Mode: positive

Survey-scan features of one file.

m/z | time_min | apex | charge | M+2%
873.191 | 6.38 | 5.0e1 | 1 | -
128.957 | 6.58 | 4.8e1 | - | -
130.972 | 6.70 | 5.1e1 | - | -
128.956 | 6.77 | 5.3e1 | - | -
158.968 | 6.84 | 7.9e1 | - | -
141.964 | 6.86 | 1.3e2 | - | -
158.969 | 6.94 | 7.6e1 | - | -
155.006 | 7.00 | 4.8e1 | - | -
331.090 | 7.05 | 3.2e2 | - | -
527.164 | 7.06 | 9.1e1 | 1 | -
710.382 | 7.12 | 1.4e2 | - | -
275.208 | 7.13 | 3.8e2 | 1 | -
351.222 | 7.13 | 1.5e2 | - | -
364.141 | 7.13 | 1.4e2 | - | -
364.146 | 7.14 | 1.4e2 | 1 | -
293.222 | 7.15 | 2.4e2 | 1 | -
128.957 | 7.22 | 5.0e1 | - | -
527.160 | 7.26 | 5.9e1 | - | -
113.969 | 7.29 | 8.8e1 | - | -
158.967 | 7.38 | 8.5e1 | - | -
141.965 | 7.40 | 1.3e2 | - | -
113.969 | 7.42 | 6.8e1 | - | -
158.969 | 7.50 | 7.4e1 | - | -
295.236 | 7.54 | 2.4e2 | - | -
714.415 | 7.54 | 1.8e2 | 1 | -
195.144 | 7.54 | 1.7e2 | - | -
277.224 | 7.54 | 1.6e2 | - | -
149.137 | 7.54 | 5.7e1 | - | -
366.160 | 7.55 | 6.5e1 | - | -
353.238 | 7.56 | 1.2e2 | - | -
307.101 | 7.56 | 6.9e1 | - | -
158.966 | 7.56 | 6.1e1 | - | -
179.147 | 7.64 | 3.1e2 | 1 | -
238.074 | 7.64 | 9.1e1 | - | -
483.244 | 7.64 | 9.1e1 | - | -
161.137 | 7.65 | 2.4e2 | 1 | -
482.247 | 7.65 | 1.4e2 | - | -
598.333 | 7.65 | 1.4e2 | 1 | -
197.159 | 7.65 | 1.0e2 | - | -
271.094 | 7.65 | 6.5e1 | - | -
269.094 | 7.66 | 9.6e1 | - | -
158.969 | 7.67 | 7.6e1 | - | -
279.102 | 7.68 | 7.0e1 | - | -
482.247 | 7.75 | 4.8e1 | - | -
128.955 | 7.81 | 5.0e1 | - | -
301.260 | 7.88 | 4.9e1 | - | -
549.317 | 7.89 | 1.9e2 | - | -
567.330 | 7.90 | 9.0e1 | 1 | -
158.968 | 7.90 | 8.1e1 | - | -
638.256 | 7.90 | 7.4e1 | - | -
158.965 | 8.12 | 7.0e1 | - | -
113.969 | 8.13 | 6.9e1 | - | -
128.956 | 8.13 | 4.8e1 | - | -
130.972 | 8.16 | 4.8e1 | - | -
158.970 | 8.63 | 8.1e1 | - | -
158.968 | 8.85 | 7.9e1 | - | -
121.070 | 9.01 | 5.6e1 | - | -
432.247 | 9.01 | 1.4e2 | 1 | -
105.074 | 9.01 | 8.1e1 | - | -
466.232 | 9.01 | 7.2e1 | - | -
267.131 | 9.01 | 5.2e1 | - | -
474.257 | 9.02 | 6.8e1 | 1 | -
387.189 | 9.03 | 6.7e2 | 1 | 6
418.233 | 9.03 | 1.3e2 | - | -
409.171 | 9.06 | 8.8e1 | - | -
418.237 | 9.08 | 1.1e2 | - | -
474.262 | 9.14 | 5.4e1 | - | -
418.231 | 9.15 | 1.0e2 | - | -
418.233 | 9.17 | 1.1e2 | - | -
432.246 | 9.24 | 1.1e2 | - | -
432.253 | 9.25 | 1.1e2 | - | -
466.236 | 9.25 | 4.9e1 | - | -
158.967 | 9.27 | 7.0e1 | - | -
112.020 | 9.35 | 5.1e1 | - | -
113.969 | 9.36 | 6.2e1 | - | -
113.970 | 9.48 | 6.9e1 | - | -
415.222 | 9.97 | 5.6e1 | - | -
141.966 | 10.16 | 1.1e2 | - | -
158.969 | 10.17 | 6.3e1 | - | -
141.968 | 10.22 | 9.8e1 | - | -
353.283 | 10.22 | 6.3e1 | - | -
476.290 | 10.33 | 6.8e1 | - | -
520.290 | 10.39 | 5.2e1 | - | -
354.286 | 10.45 | 5.1e1 | - | -
353.281 | 10.47 | 1.2e2 | - | -
730.291 | 10.48 | 4.8e1 | - | -
694.413 | 10.49 | 5.9e1 | - | -
699.374 | 10.49 | 4.9e1 | - | -
518.335 | 10.60 | 5.7e2 | 1 | -
476.290 | 10.60 | 2.0e2 | - | -
519.337 | 10.60 | 1.6e2 | - | -
353.283 | 10.60 | 6.0e1 | - | -
141.964 | 10.63 | 8.6e1 | - | -
353.280 | 10.74 | 5.9e1 | - | -
519.335 | 10.87 | 7.4e1 | - | -
277.225 | 10.94 | 1.6e2 | - | -
333.252 | 10.98 | 1.2e2 | - | -
479.310 | 11.09 | 6.6e1 | - | -
141.964 | 11.22 | 8.4e1 | - | -
522.306 | 11.25 | 1.4e2 | - | -
